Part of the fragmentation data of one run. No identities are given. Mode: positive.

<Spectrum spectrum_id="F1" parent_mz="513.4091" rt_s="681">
<mz>53.036 95.086 203.065 204.993 251.060 256.260 275.270 283.263 298.901 328.235 343.214 468.046 511.410 513.409</mz>
<intensity>5 4 5 5 5 8 5 16 6 6 4 6 5 100</intensity>
</Spectrum>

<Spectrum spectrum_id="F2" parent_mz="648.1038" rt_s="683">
<mz>175.132 255.154 380.237 389.244 409.261 447.283 467.304 496.324 505.331 563.378 621.411 645.489 646.488 648.104</mz>
<intensity>4 5 5 4 6 5 5 5 4 4 4 8 5 100</intensity>
</Spectrum>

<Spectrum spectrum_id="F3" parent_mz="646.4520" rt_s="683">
<mz>117.091 273.183 313.198 342.217 380.239 409.263 438.279 447.291 467.306 506.329 563.365 564.368 621.413 622.423</mz>
<intensity>73 65 57 85 64 50 70 68 68 50 72 48 100 50</intensity>
</Spectrum>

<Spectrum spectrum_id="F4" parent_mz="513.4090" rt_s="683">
<mz>88.994 89.008 115.022 116.028 119.013 143.016 146.103 163.043 228.234 229.166 366.163 472.037 511.383 513.408</mz>
<intensity>5 15 5 5 4 15 5 5 5 5 4 5 4 100</intensity>
</Spectrum>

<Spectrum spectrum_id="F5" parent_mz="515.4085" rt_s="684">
<mz>89.007 90.999 102.088 115.022 133.034 143.014 161.031 283.255 299.124 329.211 445.799 513.189 513.410 515.407</mz>
<intensity>21 11 9 19 9 25 13 12 9 8 8 9 100 15</intensity>
</Spectrum>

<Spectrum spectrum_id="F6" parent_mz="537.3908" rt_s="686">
<mz>145.007 184.106 205.197 254.923 256.267 283.263 284.298 336.806 363.163 369.195 381.798 457.815 535.320 537.392</mz>
<intensity>2 1 2 1 1 1 2 2 1 3 1 1 10 100</intensity>
</Spectrum>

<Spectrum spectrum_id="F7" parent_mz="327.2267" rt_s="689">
<mz>115.962 192.872 202.868 210.884 220.865 228.893 233.898 238.880 243.883 244.885 245.877 261.899 325.214 327.227</mz>
<intensity>12 8 7 11 15 9 9 9 12 6 10 6 30 100</intensity>
</Spectrum>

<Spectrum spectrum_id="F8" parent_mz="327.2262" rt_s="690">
<mz>95.086 115.965 215.889 217.881 220.866 222.863 228.891 232.859 233.897 259.897 261.893 263.886 325.209 327.227</mz>
<intensity>7 9 14 14 8 10 8 7 22 7 10 8 27 100</intensity>
</Spectrum>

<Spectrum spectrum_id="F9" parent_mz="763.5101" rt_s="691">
<mz>83.105 100.093 101.070 102.073 102.125 121.096 176.035 197.076 216.107 324.249 373.237 405.073 719.481 763.516</mz>
<intensity>8 7 100 14 18 13 9 7 8 7 8 8 8 43</intensity>
</Spectrum>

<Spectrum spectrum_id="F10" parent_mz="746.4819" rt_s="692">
<mz>84.044 439.202 495.261 496.265 551.325 552.329 553.329 607.386 607.480 608.390 663.448 664.449 665.454 686.430</mz>
<intensity>19 17 100 40 92 37 10 79 8 69 82 46 11 11</intensity>
</Spectrum>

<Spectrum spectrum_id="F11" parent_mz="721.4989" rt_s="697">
<mz>373.224 374.115 439.196 495.261 496.260 551.320 552.332 607.389 608.383 609.403 663.446 664.455 685.426 719.493</mz>
<intensity>17 16 40 42 29 68 37 58 36 16 70 27 100 17</intensity>
</Spectrum>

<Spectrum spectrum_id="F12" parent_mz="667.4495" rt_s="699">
<mz>175.133 283.265 351.227 363.318 371.238 409.762 438.281 496.268 496.324 553.323 563.359 581.440 608.399 667.450</mz>
<intensity>9 8 7 7 9 8 14 9 8 10 8 7 7 100</intensity>
</Spectrum>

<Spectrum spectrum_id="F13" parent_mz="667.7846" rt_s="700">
<mz>329.241 380.244 389.245 409.265 438.279 438.788 447.288 467.303 496.326 505.327 621.409 633.521 663.066 667.783</mz>
<intensity>7 7 13 8 7 10 5 6 6 8 5 6 5 100</intensity>
</Spectrum>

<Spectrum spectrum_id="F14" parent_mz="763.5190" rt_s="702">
<mz>95.092 101.070 149.129 158.964 159.114 197.075 265.108 273.096 316.711 410.226 560.328 735.504 759.557 763.519</mz>
<intensity>2 4 1 1 1 1 2 1 1 1 1 1 2 100</intensity>
</Spectrum>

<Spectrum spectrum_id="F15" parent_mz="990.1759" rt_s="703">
<mz>87.051 157.099 175.131 177.116 215.150 244.163 447.289 565.360 622.421 795.533 853.565 979.100 982.798 990.179</mz>
<intensity>5 10 6 5 5 6 5 6 5 5 5 6 5 100</intensity>
</Spectrum>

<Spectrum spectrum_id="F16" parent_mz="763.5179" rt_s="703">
<mz>80.948 101.068 231.012 251.064 252.086 257.074 272.099 272.124 353.174 433.242 569.460 579.437 705.482 763.519</mz>
<intensity>1 1 1 1 1 2 2 1 1 1 2 1 1 100</intensity>
</Spectrum>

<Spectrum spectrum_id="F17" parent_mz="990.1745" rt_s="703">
<mz>68.039 186.121 302.208 309.242 389.246 586.394 622.398 679.443 737.493 738.499 796.529 853.573 988.647 990.175</mz>
<intensity>5 4 4 5 4 4 4 4 7 8 4 7 6 100</intensity>
</Spectrum>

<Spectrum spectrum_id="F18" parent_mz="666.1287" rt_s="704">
<mz>117.091 313.191 351.223 351.724 380.247 380.749 409.263 438.282 447.288 496.325 505.328 554.370 621.407 641.424</mz>
<intensity>82 44 41 41 63 53 62 49 100 38 45 43 65 39</intensity>
</Spectrum>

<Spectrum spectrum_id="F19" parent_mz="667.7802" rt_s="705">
<mz>215.138 313.197 331.207 342.212 389.241 409.262 438.287 447.284 467.304 496.324 496.829 563.370 622.409 667.782</mz>
<intensity>3 3 3 4 4 3 4 6 5 5 4 5 4 100</intensity>
</Spectrum>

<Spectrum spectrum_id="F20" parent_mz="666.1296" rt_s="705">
<mz>186.121 313.199 342.211 389.242 409.264 438.284 439.783 447.283 467.306 496.324 505.326 525.343 563.369 621.407</mz>
<intensity>51 64 67 53 60 56 72 69 69 72 53 58 54 100</intensity>
</Spectrum>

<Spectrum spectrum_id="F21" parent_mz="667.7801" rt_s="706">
<mz>157.103 175.130 342.212 351.219 389.244 400.255 409.263 438.288 447.288 467.302 505.323 554.363 563.370 667.781</mz>
<intensity>3 2 3 3 5 3 9 3 5 3 4 2 3 100</intensity>
</Spectrum>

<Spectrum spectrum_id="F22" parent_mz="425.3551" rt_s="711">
<mz>158.993 167.010 174.987 177.981 181.052 185.008 185.040 198.996 199.026 200.995 203.015 258.185 269.096 425.353</mz>
<intensity>9 8 15 10 7 19 8 14 8 10 8 9 7 100</intensity>
</Spectrum>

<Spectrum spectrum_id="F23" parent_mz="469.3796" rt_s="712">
<mz>145.016 156.022 157.024 158.973 209.872 225.096 243.053 283.173 307.186 341.175 391.261 466.531 467.530 469.380</mz>
<intensity>7 5 4 5 5 4 4 5 5 6 5 5 6 100</intensity>
</Spectrum>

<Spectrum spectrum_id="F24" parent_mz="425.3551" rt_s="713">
<mz>92.948 111.046 115.963 118.979 142.999 170.995 174.986 184.985 187.006 189.001 205.016 231.059 257.097 425.353</mz>
<intensity>10 13 12 10 11 15 12 13 9 20 13 10 12 100</intensity>
</Spectrum>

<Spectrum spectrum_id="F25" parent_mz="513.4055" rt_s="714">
<mz>155.008 192.981 224.101 228.229 231.133 241.046 247.036 252.038 256.262 263.172 307.207 340.261 343.220 513.404</mz>
<intensity>5 5 5 5 5 5 5 6 9 6 5 5 6 100</intensity>
</Spectrum>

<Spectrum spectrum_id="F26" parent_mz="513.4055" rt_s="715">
<mz>107.970 109.100 168.044 256.260 271.158 275.278 283.259 291.095 308.790 311.293 327.231 343.209 382.791 513.406</mz>
<intensity>7 7 6 21 6 6 13 8 6 6 11 10 6 100</intensity>
</Spectrum>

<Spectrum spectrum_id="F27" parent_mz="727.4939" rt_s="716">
<mz>177.046 196.009 214.018 250.056 329.242 383.192 477.191 517.455 667.786 685.423 685.500 686.431 687.453 727.493</mz>
<intensity>4 4 4 9 5 5 4 4 4 25 6 19 5 100</intensity>
</Spectrum>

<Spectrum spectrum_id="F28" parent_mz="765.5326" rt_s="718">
<mz>98.080 174.012 199.028 305.242 343.214 403.150 405.168 437.185 473.178 479.212 667.770 711.132 763.517 765.529</mz>
<intensity>8 8 8 7 7 7 7 9 7 7 8 8 24 100</intensity>
</Spectrum>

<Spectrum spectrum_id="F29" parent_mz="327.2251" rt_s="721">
<mz>115.962 174.984 192.870 202.862 210.880 212.880 216.887 220.866 233.899 235.895 239.875 243.878 325.208 327.225</mz>
<intensity>7 7 10 9 11 12 7 9 13 11 9 16 16 100</intensity>
</Spectrum>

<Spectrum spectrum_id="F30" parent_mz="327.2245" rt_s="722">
<mz>115.962 116.971 118.964 192.871 215.887 217.881 220.863 222.860 228.891 230.863 233.897 243.877 263.885 327.224</mz>
<intensity>16 14 11 9 35 11 12 9 10 13 17 9 9 100</intensity>
</Spectrum>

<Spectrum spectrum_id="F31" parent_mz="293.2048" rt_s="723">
<mz>115.962 116.966 116.986 117.958 118.959 119.970 133.974 137.096 140.068 158.961 211.944 213.940 229.953 249.959</mz>
<intensity>100 22 8 65 8 8 18 9 9 8 11 18 16 16</intensity>
</Spectrum>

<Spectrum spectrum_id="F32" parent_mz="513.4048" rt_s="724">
<mz>124.076 156.030 162.996 168.062 177.038 256.261 265.191 270.095 274.269 283.257 326.082 393.213 403.141 513.404</mz>
<intensity>7 7 7 7 7 17 7 7 7 20 8 7 7 100</intensity>
</Spectrum>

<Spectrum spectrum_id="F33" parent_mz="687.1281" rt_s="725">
<mz>158.127 175.128 206.054 302.207 313.198 353.274 359.018 438.269 496.333 505.328 554.355 583.960 685.426 687.124</mz>
<intensity>8 15 7 7 7 9 11 11 8 9 12 9 53 100</intensity>
</Spectrum>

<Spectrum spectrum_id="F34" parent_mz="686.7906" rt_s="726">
<mz>175.130 351.727 371.232 380.242 389.238 390.249 409.261 438.287 447.278 467.309 467.798 525.854 679.456 686.794</mz>
<intensity>9 7 10 14 13 7 11 10 7 7 11 12 8 100</intensity>
</Spectrum>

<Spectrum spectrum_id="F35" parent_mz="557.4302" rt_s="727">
<mz>131.084 137.059 149.058 225.045 232.065 255.062 255.105 327.189 349.210 379.148 393.186 470.320 554.519 557.431</mz>
<intensity>11 12 10 10 10 11 11 11 12 10 11 10 11 100</intensity>
</Spectrum>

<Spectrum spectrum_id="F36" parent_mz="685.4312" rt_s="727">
<mz>341.013 342.215 359.025 371.235 372.237 409.261 429.085 438.282 447.283 496.318 554.357 564.370 679.448 685.428</mz>
<intensity>24 24 33 27 25 24 29 28 27 38 25 24 29 100</intensity>
</Spectrum>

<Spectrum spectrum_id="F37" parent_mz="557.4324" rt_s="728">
<mz>109.100 175.039 176.064 261.080 273.106 289.104 327.071 337.159 353.264 385.238 451.198 516.117 555.524 557.431</mz>
<intensity>7 8 8 8 8 7 7 8 8 7 7 7 12 100</intensity>
</Spectrum>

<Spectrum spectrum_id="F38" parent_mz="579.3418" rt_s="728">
<mz>155.026 162.917 242.041 252.879 294.926 301.148 319.807 337.374 359.108 373.222 399.062 535.387 577.237 579.344</mz>
<intensity>8 7 7 8 7 10 8 7 7 12 7 10 7 100</intensity>
</Spectrum>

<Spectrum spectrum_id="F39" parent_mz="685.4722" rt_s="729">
<mz>117.088 255.153 351.218 389.248 409.261 438.285 447.286 467.301 496.325 554.371 612.412 621.399 642.430 679.454</mz>
<intensity>61 61 52 100 50 64 55 60 62 37 43 69 53 41</intensity>
</Spectrum>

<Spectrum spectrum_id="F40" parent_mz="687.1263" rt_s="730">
<mz>99.077 175.128 322.197 380.249 389.244 400.251 429.281 438.285 467.801 495.321 505.327 563.380 685.425 687.126</mz>
<intensity>4 4 4 4 5 5 3 6 5 4 7 4 11 100</intensity>
</Spectrum>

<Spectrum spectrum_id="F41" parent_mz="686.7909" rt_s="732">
<mz>117.088 343.221 389.245 409.263 409.770 438.280 447.288 467.299 496.821 505.327 525.343 564.378 621.405 686.792</mz>
<intensity>3 3 4 4 5 8 3 5 4 4 3 3 4 100</intensity>
</Spectrum>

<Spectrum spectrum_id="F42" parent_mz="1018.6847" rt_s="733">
<mz>99.078 101.097 157.112 175.135 236.164 374.228 479.015 563.358 679.453 735.506 737.498 853.583 912.628 1018.693</mz>
<intensity>9 10 11 9 9 9 9 10 10 12 12 9 11 100</intensity>
</Spectrum>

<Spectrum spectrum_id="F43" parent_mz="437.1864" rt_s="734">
<mz>164.139 167.032 173.006 174.910 199.021 212.069 241.072 249.183 273.170 313.161 327.228 332.185 373.179 437.186</mz>
<intensity>8 8 13 8 11 7 8 9 8 8 10 9 8 100</intensity>
</Spectrum>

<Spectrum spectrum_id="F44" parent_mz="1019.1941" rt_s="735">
<mz>99.076 117.094 186.119 273.180 372.243 387.232 447.278 679.444 680.462 686.090 738.493 742.395 853.579 1019.190</mz>
<intensity>6 13 6 6 6 7 7 7 8 6 7 7 8 100</intensity>
</Spectrum>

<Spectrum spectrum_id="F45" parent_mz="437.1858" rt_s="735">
<mz>128.960 157.021 158.968 161.009 184.982 231.159 243.006 249.055 274.282 305.126 313.069 327.152 435.213 437.190</mz>
<intensity>12 15 11 11 13 12 11 11 11 12 12 11 15 100</intensity>
</Spectrum>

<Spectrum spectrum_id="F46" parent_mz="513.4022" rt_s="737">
<mz>97.061 142.010 256.257 257.268 274.268 275.204 283.258 343.217 347.232 371.135 379.282 426.792 511.335 513.404</mz>
<intensity>7 6 11 6 5 6 12 7 5 6 7 6 6 100</intensity>
</Spectrum>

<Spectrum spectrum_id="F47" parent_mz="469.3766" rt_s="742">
<mz>136.115 139.001 167.027 176.979 192.003 199.027 203.020 328.191 335.218 339.162 403.180 447.063 466.526 469.377</mz>
<intensity>4 4 6 4 4 6 5 4 4 4 4 4 11 100</intensity>
</Spectrum>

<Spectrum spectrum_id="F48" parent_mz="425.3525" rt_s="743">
<mz>116.984 142.996 145.012 152.993 160.987 174.985 176.984 182.047 184.978 185.005 198.994 199.023 423.268 425.352</mz>
<intensity>11 11 13 12 11 24 16 10 11 10 12 15 9 100</intensity>
</Spectrum>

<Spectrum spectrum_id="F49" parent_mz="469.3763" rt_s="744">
<mz>131.000 132.998 153.017 181.051 235.083 246.189 283.182 299.348 301.117 314.968 355.260 466.524 467.267 469.378</mz>
<intensity>6 6 5 7 8 5 5 5 5 7 6 5 5 100</intensity>
</Spectrum>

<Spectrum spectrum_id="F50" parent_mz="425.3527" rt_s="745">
<mz>96.963 159.000 160.969 172.985 174.988 181.053 183.039 185.006 187.009 190.009 191.004 205.008 359.201 425.353</mz>
<intensity>6 7 8 9 10 6 6 13 8 7 9 9 8 100</intensity>
</Spectrum>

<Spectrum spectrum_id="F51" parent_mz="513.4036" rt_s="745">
<mz>96.078 160.032 210.889 223.990 234.115 256.260 257.258 283.252 287.163 299.199 327.215 365.204 426.779 513.403</mz>
<intensity>7 6 7 6 7 18 8 6 6 6 6 7 6 100</intensity>
</Spectrum>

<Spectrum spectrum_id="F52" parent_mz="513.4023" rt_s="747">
<mz>60.903 249.808 274.272 276.155 309.122 317.789 328.225 343.215 345.157 383.292 422.198 429.170 469.370 513.404</mz>
<intensity>6 8 6 6 6 7 11 9 6 6 6 7 6 100</intensity>
</Spectrum>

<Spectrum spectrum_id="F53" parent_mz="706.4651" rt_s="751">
<mz>157.136 206.133 266.191 381.239 409.256 496.316 506.334 509.183 525.347 551.309 667.555 687.113 687.781 706.466</mz>
<intensity>16 15 16 16 24 21 16 16 20 17 19 20 16 100</intensity>
</Spectrum>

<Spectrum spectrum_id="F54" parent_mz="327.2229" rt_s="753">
<mz>115.961 118.967 210.881 215.884 220.863 222.855 232.858 233.898 238.877 243.879 261.888 263.885 325.205 327.221</mz>
<intensity>7 7 12 14 13 7 10 9 8 14 7 9 15 100</intensity>
</Spectrum>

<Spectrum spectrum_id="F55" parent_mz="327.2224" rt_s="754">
<mz>115.961 116.972 192.871 210.882 215.885 217.876 220.863 228.886 230.884 233.892 238.871 243.877 325.205 327.222</mz>
<intensity>17 12 11 20 20 19 22 10 10 12 9 10 11 100</intensity>
</Spectrum>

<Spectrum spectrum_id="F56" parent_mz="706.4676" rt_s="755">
<mz>163.108 244.158 255.154 327.215 409.256 410.270 437.191 438.277 447.279 607.385 621.396 679.445 687.103 706.467</mz>
<intensity>7 12 10 8 10 8 9 18 16 12 13 8 7 100</intensity>
</Spectrum>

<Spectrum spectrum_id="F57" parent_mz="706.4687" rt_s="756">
<mz>148.086 175.126 215.148 409.256 437.182 447.296 467.306 468.305 487.907 505.328 583.386 584.380 686.789 706.468</mz>
<intensity>6 10 6 11 8 10 13 9 6 6 9 6 7 100</intensity>
</Spectrum>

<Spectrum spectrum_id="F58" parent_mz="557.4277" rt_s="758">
<mz>84.046 175.143 232.969 233.073 249.132 289.105 299.122 301.138 327.220 328.281 355.199 369.187 509.353 557.428</mz>
<intensity>10 8 9 11 10 8 8 9 17 8 11 8 8 100</intensity>
</Spectrum>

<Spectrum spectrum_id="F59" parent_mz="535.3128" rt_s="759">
<mz>126.024 301.031 301.200 315.193 328.219 336.794 356.256 357.029 373.232 401.282 427.794 451.786 471.790 535.312</mz>
<intensity>9 9 12 9 9 12 10 13 14 10 13 11 13 100</intensity>
</Spectrum>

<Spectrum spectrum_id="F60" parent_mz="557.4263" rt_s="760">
<mz>184.976 267.021 271.168 279.094 343.223 353.208 360.319 365.959 373.219 395.239 401.141 471.187 554.275 557.426</mz>
<intensity>8 8 8 9 8 9 8 8 8 16 8 11 12 100</intensity>
</Spectrum>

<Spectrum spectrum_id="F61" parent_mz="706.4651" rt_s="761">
<mz>117.090 380.242 389.249 438.272 447.286 467.793 505.331 525.333 583.878 607.375 612.408 621.406 679.445 706.463</mz>
<intensity>5 6 4 7 4 6 5 4 4 5 4 4 4 100</intensity>
</Spectrum>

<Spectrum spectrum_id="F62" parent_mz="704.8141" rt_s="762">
<mz>117.086 133.084 233.173 247.200 291.226 351.207 409.261 438.280 438.781 447.285 496.824 505.324 554.364 583.878</mz>
<intensity>82 52 75 54 50 51 92 55 48 100 48 68 58 53</intensity>
</Spectrum>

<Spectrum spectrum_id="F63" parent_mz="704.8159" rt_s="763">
<mz>175.135 244.160 291.229 400.257 409.259 438.280 438.782 447.286 467.796 505.315 525.344 525.850 545.350 621.406</mz>
<intensity>74 58 49 50 71 95 46 100 54 67 73 47 46 49</intensity>
</Spectrum>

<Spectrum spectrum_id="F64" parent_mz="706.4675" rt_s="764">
<mz>157.095 175.129 380.232 409.262 409.759 429.275 438.776 447.277 467.300 467.797 583.380 621.406 679.451 706.467</mz>
<intensity>3 3 3 3 5 3 3 8 4 3 4 3 3 100</intensity>
</Spectrum>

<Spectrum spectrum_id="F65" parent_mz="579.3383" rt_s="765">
<mz>170.053 189.007 218.134 243.067 255.052 280.188 287.151 328.224 334.024 411.124 422.788 494.227 577.367 579.338</mz>
<intensity>16 12 10 12 12 10 10 17 10 10 13 11 12 100</intensity>
</Spectrum>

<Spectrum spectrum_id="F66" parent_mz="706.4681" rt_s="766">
<mz>99.078 117.088 342.211 371.231 389.242 447.279 467.296 495.262 496.319 503.308 505.319 506.329 621.404 706.469</mz>
<intensity>4 5 4 4 5 8 5 4 6 4 4 4 7 100</intensity>
</Spectrum>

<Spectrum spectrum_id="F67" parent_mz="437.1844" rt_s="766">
<mz>96.093 161.013 173.007 189.000 190.996 199.003 201.022 209.085 219.131 313.161 332.188 395.260 435.320 437.184</mz>
<intensity>9 10 14 10 10 9 12 10 8 10 10 9 11 100</intensity>
</Spectrum>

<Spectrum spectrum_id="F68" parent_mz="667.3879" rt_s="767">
<mz>87.044 158.962 216.084 271.083 277.099 364.162 373.227 373.285 403.194 429.158 554.353 621.373 664.577 667.388</mz>
<intensity>16 11 12 11 11 11 14 11 14 15 11 13 11 100</intensity>
</Spectrum>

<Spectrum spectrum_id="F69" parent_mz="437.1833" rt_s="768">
<mz>153.017 172.114 187.025 189.002 203.034 251.072 303.119 303.152 325.104 327.217 331.174 332.131 415.277 437.183</mz>
<intensity>11 11 12 12 11 11 11 12 15 12 13 13 12 100</intensity>
</Spectrum>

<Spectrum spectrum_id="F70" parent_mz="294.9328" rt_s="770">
<mz>74.936 76.937 115.962 117.957 119.952 122.107 133.971 135.968 158.965 211.946 229.957 231.945 234.120 247.964</mz>
<intensity>10 9 80 100 29 10 32 25 11 12 24 16 9 10</intensity>
</Spectrum>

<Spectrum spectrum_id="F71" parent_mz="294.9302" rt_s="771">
<mz>115.962 116.965 116.987 117.956 119.954 125.077 133.971 135.969 158.960 211.943 229.954 231.949 249.952 267.162</mz>
<intensity>100 13 13 98 31 14 22 19 20 17 28 23 17 18</intensity>
</Spectrum>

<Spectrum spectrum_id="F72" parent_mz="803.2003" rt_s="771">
<mz>186.117 233.169 244.155 273.171 409.259 467.298 525.328 553.861 679.440 706.459 707.466 799.470 800.471 803.198</mz>
<intensity>13 19 14 14 14 15 24 14 15 14 16 14 17 100</intensity>
</Spectrum>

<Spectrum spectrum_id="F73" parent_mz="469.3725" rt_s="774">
<mz>132.994 141.980 158.960 182.050 198.995 200.013 353.247 355.253 401.128 423.146 429.359 466.526 467.521 469.374</mz>
<intensity>6 6 6 7 6 6 6 6 7 6 5 8 17 100</intensity>
</Spectrum>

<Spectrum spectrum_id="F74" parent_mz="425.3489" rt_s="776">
<mz>153.029 167.024 173.006 174.986 175.003 176.981 185.004 188.997 195.061 196.066 213.014 255.055 341.194 425.350</mz>
<intensity>8 8 12 19 12 7 7 10 9 7 7 7 7 100</intensity>
</Spectrum>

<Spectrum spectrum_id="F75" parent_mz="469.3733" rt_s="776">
<mz>130.998 149.005 157.970 166.964 177.041 183.109 249.109 301.223 303.996 401.294 466.530 467.249 467.524 469.372</mz>
<intensity>5 6 5 6 5 5 5 5 6 5 6 6 12 100</intensity>
</Spectrum>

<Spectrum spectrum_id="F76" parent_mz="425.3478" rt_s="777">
<mz>107.964 116.969 118.977 134.973 143.008 170.991 174.988 176.982 184.983 188.998 199.019 287.096 343.188 425.348</mz>
<intensity>9 13 9 13 9 18 16 9 12 11 10 8 14 100</intensity>
</Spectrum>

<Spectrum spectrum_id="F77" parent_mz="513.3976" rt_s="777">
<mz>102.124 169.079 184.975 257.263 282.036 283.252 318.165 321.140 329.233 343.214 357.226 381.779 426.801 513.397</mz>
<intensity>5 5 5 8 5 7 5 5 5 5 5 6 5 100</intensity>
</Spectrum>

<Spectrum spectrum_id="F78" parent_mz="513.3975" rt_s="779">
<mz>90.974 101.068 162.983 181.019 190.899 191.033 256.252 284.257 336.800 343.166 353.258 368.131 379.166 513.398</mz>
<intensity>8 9 7 7 7 8 12 7 7 7 8 7 7 100</intensity>
</Spectrum>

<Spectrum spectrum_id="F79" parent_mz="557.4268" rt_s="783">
<mz>90.970 115.959 177.110 200.025 203.005 215.088 217.075 285.133 286.134 314.338 460.819 554.244 555.384 557.423</mz>
<intensity>12 11 14 12 11 13 11 12 11 15 12 17 11 100</intensity>
</Spectrum>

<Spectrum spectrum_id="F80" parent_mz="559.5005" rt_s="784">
<mz>105.029 115.964 186.998 217.084 273.086 315.219 351.245 373.220 381.194 395.036 442.181 557.425 557.509 559.502</mz>
<intensity>8 7 6 6 8 7 7 9 6 6 7 53 7 100</intensity>
</Spectrum>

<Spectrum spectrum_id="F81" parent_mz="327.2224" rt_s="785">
<mz>116.968 210.880 215.884 217.880 220.865 229.892 230.860 233.895 240.869 243.878 256.882 261.889 325.206 327.220</mz>
<intensity>12 22 12 12 18 10 19 21 16 21 17 11 18 100</intensity>
</Spectrum>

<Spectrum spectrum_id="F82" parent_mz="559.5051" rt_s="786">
<mz>140.071 163.098 175.037 233.073 252.977 269.107 327.189 327.218 351.257 389.161 493.837 557.425 557.513 559.505</mz>
<intensity>11 9 9 14 9 9 9 20 9 10 9 100 11 87</intensity>
</Spectrum>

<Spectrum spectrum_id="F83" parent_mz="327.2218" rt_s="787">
<mz>116.971 192.868 210.881 215.885 217.881 220.862 228.889 235.893 238.878 239.879 251.908 261.888 325.204 327.223</mz>
<intensity>23 14 18 34 20 19 22 22 13 16 13 16 16 100</intensity>
</Spectrum>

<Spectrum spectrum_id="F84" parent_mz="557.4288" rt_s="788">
<mz>136.946 162.100 177.015 233.067 278.181 289.098 301.204 315.177 357.084 363.199 422.236 554.270 555.389 557.425</mz>
<intensity>7 8 10 7 8 7 12 9 8 7 7 8 7 100</intensity>
</Spectrum>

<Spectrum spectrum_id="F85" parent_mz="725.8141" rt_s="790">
<mz>313.192 322.713 327.217 380.246 438.272 467.298 496.844 506.336 525.837 555.864 679.449 685.423 686.410 725.815</mz>
<intensity>12 9 10 12 13 22 9 8 8 9 9 29 15 100</intensity>
</Spectrum>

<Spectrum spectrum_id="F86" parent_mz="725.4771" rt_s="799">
<mz>244.160 342.208 371.237 380.236 409.765 438.277 447.278 496.328 496.824 497.315 526.369 685.417 686.426 725.476</mz>
<intensity>5 6 10 5 5 7 8 7 5 5 5 21 8 100</intensity>
</Spectrum>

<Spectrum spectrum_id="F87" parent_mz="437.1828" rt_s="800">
<mz>115.075 140.076 140.995 156.974 162.102 164.008 169.061 178.998 235.054 255.102 302.131 304.114 435.318 437.183</mz>
<intensity>8 8 8 9 9 9 9 11 8 9 11 8 23 100</intensity>
</Spectrum>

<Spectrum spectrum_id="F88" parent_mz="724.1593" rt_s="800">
<mz>117.092 157.098 186.119 380.236 380.730 389.234 409.261 438.277 438.778 447.281 467.293 467.797 496.317 685.415</mz>
<intensity>44 52 43 66 43 57 47 50 81 74 81 47 100 87</intensity>
</Spectrum>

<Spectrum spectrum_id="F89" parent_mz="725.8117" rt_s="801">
<mz>175.130 186.118 233.166 371.234 380.754 409.256 438.772 467.293 496.310 554.356 563.373 679.440 685.418 725.810</mz>
<intensity>6 5 5 5 5 6 5 9 6 5 5 5 11 100</intensity>
</Spectrum>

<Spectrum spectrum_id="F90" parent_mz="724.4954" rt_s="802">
<mz>233.168 373.223 380.235 380.734 467.299 468.306 496.313 496.820 525.329 583.371 621.402 679.429 685.419 686.420</mz>
<intensity>60 54 48 54 68 48 72 58 51 46 53 46 100 59</intensity>
</Spectrum>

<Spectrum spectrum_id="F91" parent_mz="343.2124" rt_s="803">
<mz>143.076 161.962 170.963 171.106 175.065 188.006 210.186 262.069 283.206 301.126 322.151 341.200 341.257 343.211</mz>
<intensity>11 11 8 10 9 9 12 10 9 10 9 16 18 100</intensity>
</Spectrum>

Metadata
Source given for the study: environmental samples
Mass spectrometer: maXis
Preparation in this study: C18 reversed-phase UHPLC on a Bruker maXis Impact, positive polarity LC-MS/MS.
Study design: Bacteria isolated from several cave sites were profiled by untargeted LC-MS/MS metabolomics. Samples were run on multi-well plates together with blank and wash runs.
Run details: material: bacterial isolate; setting: cave
Project: Cave Bacteria Metabolic Profiling
